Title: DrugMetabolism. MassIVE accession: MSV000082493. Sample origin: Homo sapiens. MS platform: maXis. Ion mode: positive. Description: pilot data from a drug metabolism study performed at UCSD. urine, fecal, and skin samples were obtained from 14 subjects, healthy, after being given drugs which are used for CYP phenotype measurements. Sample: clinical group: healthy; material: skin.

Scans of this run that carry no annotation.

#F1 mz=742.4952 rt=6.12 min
#m/z  height
81.024  13
99.074  7
115.071  8
117.086  14
175.129  8
177.119  7
185.112  7
186.120  12
214.138  12
215.144  20
233.173  14
243.159  9
244.167  18
273.187  7
291.217  7
429.371  19
430.374  11
447.294  7
505.331  8
563.381  10
739.562  14
742.496  100

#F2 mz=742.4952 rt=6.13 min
#m/z  height
95.080  5
99.075  5
117.086  7
157.120  6
159.138  7
175.120  5
175.130  7
215.143  11
265.706  6
291.221  5
331.237  5
429.377  9
447.289  6
487.325  5
505.334  9
563.384  8
678.427  5
737.508  5
739.475  5
739.563  16
740.574  7
742.496  100

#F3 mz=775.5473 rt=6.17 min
#m/z  height
99.075  50
101.093  32
115.072  29
117.086  98
157.102  41
157.118  44
175.130  83
186.123  97
206.139  29
215.145  72
233.177  44
244.164  100
273.186  60
302.209  81
302.711  30
331.225  60
360.262  32
371.242  39
389.268  33
447.292  46
505.357  29
563.380  38

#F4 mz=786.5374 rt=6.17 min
#m/z  height
117.090  3
133.081  2
244.165  3
263.087  2
291.213  2
313.181  2
337.104  3
349.263  3
365.136  10
366.139  3
389.244  2
448.285  2
768.589  2
782.573  2
783.059  2
783.540  16
783.592  7
783.867  21
784.061  2
784.206  16
784.541  6
786.538  100

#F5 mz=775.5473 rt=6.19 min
#m/z  height
81.027  30
99.076  48
115.071  42
117.088  91
157.102  55
175.132  59
177.117  33
185.115  39
186.122  62
215.144  100
233.171  51
243.158  34
244.166  98
273.186  70
302.208  47
331.230  31
389.257  40
447.296  62
505.340  47
563.379  53
621.416  30
772.013  28

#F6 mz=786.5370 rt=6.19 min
#m/z  height
117.087  2
157.118  1
186.125  5
261.112  1
273.186  2
365.135  2
366.145  4
389.255  1
446.241  1
447.296  2
588.537  2
617.477  2
782.609  1
783.077  1
783.530  9
783.875  12
784.060  3
784.124  1
784.198  5
784.258  2
784.555  8
786.538  100

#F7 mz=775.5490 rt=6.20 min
#m/z  height
99.076  34
101.092  27
115.070  26
117.087  88
157.102  66
175.131  77
186.122  98
215.143  75
233.175  48
243.159  31
244.165  85
273.188  100
302.210  69
331.228  35
331.731  28
389.253  51
447.295  43
505.335  51
563.375  45
621.419  38
679.461  35
737.501  29

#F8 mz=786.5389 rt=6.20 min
#m/z  height
116.075  1
117.088  2
118.087  1
175.131  2
186.117  1
302.202  1
337.109  1
360.250  1
365.135  4
389.261  2
469.326  1
505.332  1
679.469  1
738.522  1
750.593  1
783.538  6
783.868  5
784.063  3
784.201  3
784.554  5
784.632  1
786.538  100

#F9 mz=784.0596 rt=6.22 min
#m/z  height
117.087  69
133.083  34
158.128  36
175.133  51
186.122  36
244.168  44
273.191  46
302.215  32
337.104  41
339.226  39
365.136  89
369.261  47
389.254  47
445.234  29
447.294  29
468.291  29
604.524  47
780.558  34
781.175  32
781.484  37
781.518  40
784.057  100

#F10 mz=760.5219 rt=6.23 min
#m/z  height
87.039  31
99.076  29
101.093  21
108.080  48
115.072  41
117.088  75
137.104  46
157.122  23
159.135  20
166.125  56
175.131  73
195.147  20
204.151  29
229.144  13
233.174  100
262.197  30
291.213  37
309.229  21
349.262  14
367.266  12
425.307  20
758.521  17

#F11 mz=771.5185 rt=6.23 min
#m/z  height
99.077  18
115.073  21
117.086  40
157.120  33
175.132  34
186.123  62
206.138  22
215.143  42
233.171  21
243.158  22
244.165  34
273.189  43
302.206  23
331.230  32
389.251  33
447.298  30
505.333  29
563.369  28
621.421  27
679.452  27
737.497  23
771.513  100

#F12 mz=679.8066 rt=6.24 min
#m/z  height
81.026  2
117.088  3
228.819  2
248.785  1
267.177  1
286.857  1
302.205  2
337.104  49
338.108  12
339.113  4
365.136  100
366.139  22
367.142  6
409.276  2
467.313  2
467.802  2
525.360  1
603.447  3
613.420  1
661.459  2
676.788  1
677.518  2

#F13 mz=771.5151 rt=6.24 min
#m/z  height
99.076  24
101.091  31
117.088  55
157.098  32
157.118  18
175.129  44
186.123  45
214.137  23
215.145  86
233.173  20
244.166  55
273.189  39
302.207  34
331.227  19
389.253  33
447.293  34
505.332  32
563.373  32
621.418  32
679.460  26
769.670  32
771.515  100

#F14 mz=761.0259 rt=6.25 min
#m/z  height
87.039  47
99.077  38
101.091  24
108.082  51
115.072  31
117.087  66
137.104  46
159.135  19
166.125  47
173.117  13
175.131  100
195.147  31
204.152  31
231.160  13
233.173  65
262.197  35
291.218  56
320.237  23
349.262  16
417.244  13
445.230  13
465.333  14

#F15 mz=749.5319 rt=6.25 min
#m/z  height
87.040  70
101.090  23
108.084  50
115.074  29
117.087  100
157.118  28
173.116  30
175.130  57
195.804  26
197.077  22
217.182  37
233.176  70
262.192  33
291.213  39
337.102  37
365.139  27
407.326  22
431.098  25
600.427  24
745.511  24
747.501  30
747.624  23

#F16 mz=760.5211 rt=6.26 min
#m/z  height
87.040  28
99.076  19
101.093  14
108.081  27
115.073  29
117.087  76
137.104  58
157.119  30
159.135  15
166.126  49
175.131  100
195.149  14
200.119  31
204.152  29
229.141  17
231.163  14
233.174  77
258.163  24
262.194  22
291.216  38
320.237  22
367.267  15

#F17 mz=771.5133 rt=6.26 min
#m/z  height
99.076  21
117.088  46
157.102  17
175.127  18
186.123  37
206.143  11
215.144  27
233.173  22
235.161  11
244.164  22
273.186  22
302.206  21
337.105  12
389.256  16
447.291  23
563.376  14
621.418  27
679.458  14
737.511  11
769.547  13
769.680  26
771.516  100

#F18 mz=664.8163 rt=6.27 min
#m/z  height
87.041  14
99.077  31
108.082  59
115.071  51
117.088  100
137.105  21
157.120  9
159.134  8
166.122  14
175.127  44
195.150  10
204.148  14
233.173  28
291.222  13
325.200  15
337.106  14
365.133  19
523.370  8
551.328  10
607.388  9
661.450  22
662.457  17

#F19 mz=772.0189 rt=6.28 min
#m/z  height
115.071  9
117.086  22
137.103  10
157.103  17
186.122  49
215.143  30
233.171  15
235.161  10
244.163  17
273.188  15
291.218  14
331.211  9
409.267  10
447.295  15
505.332  12
563.379  16
621.418  12
679.464  14
737.496  13
769.531  10
769.671  26
772.018  100

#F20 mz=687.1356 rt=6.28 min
#m/z  height
117.087  7
167.128  7
175.131  7
233.173  6
244.160  7
363.919  5
367.275  6
380.748  8
411.367  6
438.799  5
441.667  5
445.352  5
445.773  5
603.456  6
649.230  8
666.651  8
684.420  7
684.666  6
685.289  6
685.432  17
685.537  9
687.137  100

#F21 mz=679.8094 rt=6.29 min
#m/z  height
99.075  2
117.085  2
186.131  2
233.169  4
247.832  3
267.179  2
305.865  2
331.224  2
337.104  47
338.106  7
365.057  2
365.136  100
366.139  32
367.141  2
380.243  2
409.261  2
447.291  2
467.309  3
467.799  2
495.325  2
525.859  2
677.426  2

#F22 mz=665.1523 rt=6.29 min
#m/z  height
99.077  37
101.091  16
108.082  51
115.071  14
117.088  100
137.103  43
166.129  16
175.132  94
195.150  19
196.140  15
204.156  21
233.171  31
291.212  14
325.194  16
337.105  24
365.134  16
465.331  14
495.268  16
496.267  13
662.477  13
663.461  65
663.508  35

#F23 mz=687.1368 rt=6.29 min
#m/z  height
87.034  4
108.082  6
113.085  3
115.070  7
117.085  8
175.131  9
215.146  4
233.176  7
261.138  3
273.201  3
313.192  4
381.055  3
397.382  3
563.411  4
603.417  4
648.913  4
670.421  4
684.477  5
684.625  3
685.441  8
685.502  9
687.140  100

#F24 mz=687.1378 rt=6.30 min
#m/z  height
99.075  8
101.092  6
117.088  11
175.133  14
176.137  5
267.176  15
291.216  6
301.206  4
306.192  5
367.165  4
369.201  4
395.361  5
400.248  5
409.265  5
679.470  7
679.806  6
684.448  10
684.634  6
684.961  8
685.437  23
685.490  11
687.133  100

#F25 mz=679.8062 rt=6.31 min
#m/z  height
101.087  1
159.135  2
166.123  2
173.112  1
175.130  2
247.830  2
267.177  2
282.195  2
337.104  41
338.107  12
365.088  3
365.137  100
366.140  29
367.142  5
380.238  4
409.267  3
438.275  1
467.312  3
496.324  4
505.349  2
603.409  2
676.788  2

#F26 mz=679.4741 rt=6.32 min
#m/z  height
81.026  2
101.091  2
235.147  3
247.835  3
267.173  2
273.184  2
293.185  2
337.105  47
337.151  2
338.108  5
351.230  2
365.137  100
366.140  23
367.143  4
380.241  4
438.289  4
438.789  6
447.292  2
505.321  2
505.347  2
676.948  2
677.500  2

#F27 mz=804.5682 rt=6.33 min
#m/z  height
101.090  29
115.072  72
117.088  63
157.098  32
175.131  78
186.126  52
215.146  90
233.171  54
235.164  30
244.165  100
272.178  61
273.184  55
302.208  48
389.251  60
447.293  32
505.337  36
563.377  47
621.431  32
679.457  61
735.478  32
737.501  52
795.541  30

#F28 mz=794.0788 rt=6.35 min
#m/z  height
79.059  12
99.075  31
108.083  53
115.072  35
117.087  47
137.104  52
157.119  31
166.126  60
175.131  100
195.148  17
204.153  27
233.174  91
262.196  37
291.217  43
291.719  11
309.220  16
320.244  12
320.732  12
349.261  11
367.268  19
425.309  29
541.406  12

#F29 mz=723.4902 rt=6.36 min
#m/z  height
117.087  3
175.130  3
204.152  3
291.213  2
383.139  8
439.205  15
440.215  4
495.265  30
496.271  8
551.330  38
552.338  7
553.327  3
607.390  45
608.396  22
609.397  3
663.343  3
663.454  100
664.457  60
665.464  15
685.438  33
686.448  10
721.478  2

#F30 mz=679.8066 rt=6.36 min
#m/z  height
186.124  3
215.150  3
228.818  3
233.178  2
247.829  5
273.194  3
286.855  3
337.105  46
338.108  10
365.136  100
366.140  20
380.251  3
409.262  4
447.293  2
496.831  4
525.356  3
551.313  4
554.875  2
607.397  3
663.445  6
677.153  3
677.464  4

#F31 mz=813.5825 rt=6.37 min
#m/z  height
81.028  37
87.040  26
99.077  31
117.089  57
157.103  28
175.133  34
186.122  69
216.157  23
389.245  24
447.290  44
505.338  76
561.362  25
563.379  35
612.412  23
621.420  23
652.576  24
679.482  25
737.502  31
795.511  28
795.568  29
805.060  24
813.583  100

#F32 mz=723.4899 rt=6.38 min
#m/z  height
175.129  2
251.042  2
327.069  2
383.139  4
439.201  12
440.222  2
495.267  27
496.271  8
551.332  31
552.335  11
607.390  51
608.397  17
609.395  2
663.453  100
664.458  53
665.464  13
666.471  2
685.438  32
686.437  7
720.260  2
720.463  2
721.524  2

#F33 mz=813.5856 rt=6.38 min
#m/z  height
87.041  26
117.090  46
175.132  27
186.123  99
233.184  60
264.179  30
273.162  31
274.176  26
389.240  31
447.298  43
505.334  59
525.346  26
563.334  27
563.382  47
564.381  31
621.413  25
652.590  31
679.461  44
738.502  25
810.632  37
811.091  28
813.588  100

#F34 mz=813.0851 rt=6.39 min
#m/z  height
99.074  26
101.093  27
117.087  46
149.086  31
157.116  29
186.122  81
207.145  25
215.148  26
233.175  25
273.185  38
332.212  26
447.288  37
503.309  27
563.347  25
563.379  54
621.419  32
634.583  32
664.439  26
805.083  30
809.578  24
810.641  27
813.082  100

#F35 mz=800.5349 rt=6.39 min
#m/z  height
99.076  25
101.091  18
117.088  54
157.116  18
175.130  35
186.122  29
215.144  63
233.175  19
244.166  46
273.187  42
291.216  25
302.206  30
331.225  25
389.254  40
447.290  45
505.327  27
506.341  19
563.377  25
621.428  23
679.465  22
737.500  29
800.541  100

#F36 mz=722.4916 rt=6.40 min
#m/z  height
117.087  3
175.130  2
207.149  1
233.174  1
383.140  3
439.204  5
440.208  2
495.266  15
496.272  5
551.329  26
552.332  10
553.329  2
607.392  38
608.392  17
609.398  3
663.454  100
664.456  47
665.460  7
666.460  1
685.438  16
686.435  5
720.462  1

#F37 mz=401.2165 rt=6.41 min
#m/z  height
149.982  5
163.073  10
199.071  8
199.097  5
211.092  6
262.048  7
299.156  7
320.106  5
334.940  5
344.661  5
352.678  100
353.179  22
353.681  36
354.183  24
362.123  6
378.002  7
381.176  6
382.388  5
389.712  11
390.718  14
399.263  8
399.308  68

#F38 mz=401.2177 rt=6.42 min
#m/z  height
115.962  13
123.081  7
136.082  9
163.074  41
169.087  7
175.144  7
296.077  7
307.991  8
343.206  7
344.679  8
347.989  8
352.679  100
353.180  44
353.679  88
353.987  8
354.179  35
354.677  12
360.189  21
378.010  19
389.720  8
399.204  12
399.305  63

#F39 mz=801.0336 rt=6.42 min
#m/z  height
99.076  38
115.073  20
117.086  43
157.101  34
175.130  51
177.117  20
186.124  78
215.145  61
233.176  51
244.166  50
273.182  40
331.209  20
360.255  22
389.251  26
447.294  43
503.319  20
505.336  41
563.379  21
621.419  40
737.504  32
795.543  22
801.038  100

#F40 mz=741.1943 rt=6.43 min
#m/z  height
167.053  24
225.041  13
239.094  20
240.095  12
265.018  10
281.048  20
282.049  11
295.105  12
299.062  100
300.058  19
301.053  11
355.070  29
359.025  23
415.039  18
429.090  38
430.086  27
503.109  67
504.114  25
505.104  13
686.795  12
738.477  12
739.581  10

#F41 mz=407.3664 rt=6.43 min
#m/z  height
121.063  12
121.103  14
137.123  10
147.114  16
159.115  9
163.145  8
173.131  8
175.145  19
188.151  10
189.161  13
203.182  35
217.193  15
231.210  9
236.126  8
245.254  9
253.992  10
305.241  11
339.302  8
345.033  8
350.158  12
405.170  17
407.371  100

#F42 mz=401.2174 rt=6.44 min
#m/z  height
115.963  6
133.973  9
138.997  6
163.074  23
183.977  6
231.173  6
247.938  7
267.085  5
325.148  6
344.675  6
347.993  6
352.680  100
353.183  29
353.677  24
354.178  19
354.671  10
377.996  8
389.714  11
396.132  6
399.053  6
399.212  8
399.305  57

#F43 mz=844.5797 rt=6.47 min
#m/z  height
108.067  5
117.089  5
175.133  10
193.106  6
215.150  6
233.176  7
272.185  5
465.332  9
682.618  8
683.646  6
760.067  6
774.473  6
793.520  6
798.973  6
841.042  9
841.557  12
841.589  13
841.638  9
841.910  16
842.258  7
842.578  19
844.579  100

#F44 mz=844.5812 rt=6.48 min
#m/z  height
81.027  3
115.071  3
117.085  6
157.119  4
175.134  3
195.813  4
207.141  3
331.244  5
337.100  8
389.273  3
715.407  4
788.933  3
793.710  3
841.581  9
841.632  4
841.914  14
842.102  12
842.241  5
842.584  7
842.621  9
842.863  4
844.581  100

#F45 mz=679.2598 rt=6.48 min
#m/z  height
108.082  3
117.085  4
175.129  3
267.181  4
293.190  2
293.707  2
337.104  33
338.107  9
339.114  2
365.136  100
366.139  34
367.132  3
371.247  2
409.264  2
438.292  3
438.790  2
458.802  2
467.306  3
467.825  2
663.458  2
677.469  3
677.528  2

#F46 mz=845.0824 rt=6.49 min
#m/z  height
137.102  2
215.145  2
215.232  3
233.171  2
330.222  3
337.101  2
448.320  2
679.452  2
682.619  2
737.493  4
795.560  2
841.415  2
841.594  6
841.920  4
842.110  4
842.247  2
842.389  2
842.454  4
842.592  8
842.920  3
843.571  33
845.080  100

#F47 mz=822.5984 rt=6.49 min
#m/z  height
99.077  24
101.092  20
108.082  56
115.072  56
117.088  89
137.103  50
157.121  31
159.134  29
166.126  39
175.132  67
195.149  19
204.153  28
224.166  26
233.175  100
262.195  20
289.198  19
291.218  59
337.105  19
349.259  31
425.305  20
483.359  19
541.398  17

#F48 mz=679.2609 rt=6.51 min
#m/z  height
99.077  2
101.095  2
108.080  2
159.136  1
175.136  1
267.182  2
305.873  2
317.890  1
325.222  1
337.106  47
338.108  10
365.135  100
366.140  19
367.138  2
367.178  1
380.238  3
389.253  2
466.306  2
496.837  2
664.460  1
677.482  2
677.545  1

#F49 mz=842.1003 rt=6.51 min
#m/z  height
101.093  23
117.086  57
139.087  19
159.134  21
173.117  28
175.132  49
186.125  27
206.136  27
213.119  18
215.139  18
217.188  18
273.185  20
302.217  26
365.126  27
407.289  19
563.389  27
680.476  20
682.625  22
837.947  27
839.657  28
840.124  21
842.100  100

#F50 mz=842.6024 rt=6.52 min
#m/z  height
99.076  31
117.088  100
157.121  63
175.131  51
176.133  36
207.146  28
233.175  42
273.182  89
331.730  41
349.262  27
367.272  29
389.252  29
499.336  28
506.348  30
561.362  28
563.380  31
621.416  78
680.447  29
737.507  42
795.522  33
839.685  59
841.081  46

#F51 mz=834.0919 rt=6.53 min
#m/z  height
99.076  28
101.091  30
117.087  72
157.119  36
175.131  52
186.123  100
215.143  85
233.175  34
244.165  86
273.187  67
302.207  52
331.230  42
360.253  27
389.252  43
447.296  48
505.339  35
563.371  26
621.422  43
679.463  35
737.497  38
830.061  57
830.556  42

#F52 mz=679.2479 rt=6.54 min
#m/z  height
101.055  1
117.085  3
153.086  1
175.126  1
186.125  1
290.152  1
307.267  1
337.106  46
338.107  8
365.135  100
365.211  2
366.139  17
367.132  2
380.242  2
447.799  1
467.308  2
551.342  1
640.413  1
663.445  2
675.922  1
677.449  1
677.495  2

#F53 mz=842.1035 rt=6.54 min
#m/z  height
99.078  31
115.069  30
117.086  57
157.120  69
159.131  36
175.128  54
176.134  28
186.127  93
215.144  36
233.173  43
340.236  29
389.263  28
447.289  46
503.315  48
563.377  30
619.399  30
621.415  37
679.459  43
682.647  35
834.598  29
839.661  50
842.101  100

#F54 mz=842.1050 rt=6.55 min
#m/z  height
99.074  14
101.091  12
108.082  12
117.086  13
157.099  12
159.138  14
175.129  48
215.140  23
233.175  12
244.162  16
302.204  12
331.226  13
360.253  14
389.262  15
506.330  12
563.379  23
679.468  18
737.495  12
795.537  14
839.660  20
840.583  13
842.099  100

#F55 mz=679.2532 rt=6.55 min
#m/z  height
81.028  2
117.089  3
139.080  1
201.123  1
267.179  1
273.201  1
335.183  2
337.104  45
338.106  12
364.052  1
365.073  2
365.135  100
365.189  1
366.138  23
367.143  3
411.360  1
425.304  1
445.240  1
467.807  2
468.311  1
496.325  1
553.864  2

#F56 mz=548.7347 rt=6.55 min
#m/z  height
79.060  15
87.041  15
99.076  9
101.091  16
108.082  84
112.045  9
115.071  16
117.088  100
137.104  18
157.122  31
165.126  13
166.126  14
175.130  39
182.115  10
233.173  10
262.705  15
291.225  17
309.218  17
337.104  58
387.267  9
451.796  10
545.406  10

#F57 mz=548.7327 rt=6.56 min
#m/z  height
87.040  21
99.075  21
101.091  21
108.083  96
115.067  13
116.846  12
117.089  100
137.103  72
157.118  15
158.128  13
166.131  18
175.130  37
177.111  20
204.153  27
233.173  21
262.249  17
298.350  18
337.107  55
367.267  22
497.832  13
541.393  18
545.409  18

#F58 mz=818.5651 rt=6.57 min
#m/z  height
99.076  52
101.091  35
108.082  38
115.073  29
117.086  76
137.103  32
157.121  37
166.127  30
175.131  100
195.147  35
200.122  14
204.152  40
233.174  93
262.192  14
291.219  79
309.233  18
320.238  24
347.244  13
367.268  25
483.356  14
657.477  14
814.642  15

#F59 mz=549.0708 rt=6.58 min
#m/z  height
101.081  16
108.082  100
115.072  18
117.087  88
137.102  35
159.122  14
166.127  31
173.114  24
175.136  31
204.149  16
233.170  55
262.249  24
287.035  18
291.194  22
298.345  23
337.108  69
367.151  15
367.277  15
425.306  23
431.269  19
527.813  18
547.468  16

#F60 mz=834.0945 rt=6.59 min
#m/z  height
115.072  43
117.086  57
157.121  48
159.137  29
175.130  64
186.123  100
215.144  89
233.176  66
244.164  88
273.187  61
302.206  27
389.255  49
447.292  56
505.334  75
563.377  55
621.418  66
622.416  27
679.463  50
737.496  40
738.501  34
795.549  43
830.058  49

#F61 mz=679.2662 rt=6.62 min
#m/z  height
108.080  1
117.086  1
204.152  1
233.176  2
243.096  1
337.103  45
338.105  11
339.113  1
357.111  1
365.137  100
365.680  1
366.138  21
367.143  2
425.303  1
435.941  1
496.325  1
676.485  1
677.496  2

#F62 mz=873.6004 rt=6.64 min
#m/z  height
115.073  18
117.089  18
175.132  13
215.140  14
217.103  24
233.108  10
233.172  15
247.833  24
273.188  13
283.158  10
315.300  10
342.210  13
554.868  10
670.951  12
680.479  12
844.072  10
849.029  11
869.655  16
870.614  17
871.622  22
872.082  13
873.601  100

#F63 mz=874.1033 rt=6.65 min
#m/z  height
117.087  15
157.100  9
204.154  5
206.142  8
217.104  14
244.168  8
273.184  6
290.149  8
302.212  10
325.227  8
331.220  5
362.188  6
445.278  8
525.353  9
563.393  9
699.490  6
798.576  6
870.606  6
871.111  13
871.630  16
872.601  65
874.108  100
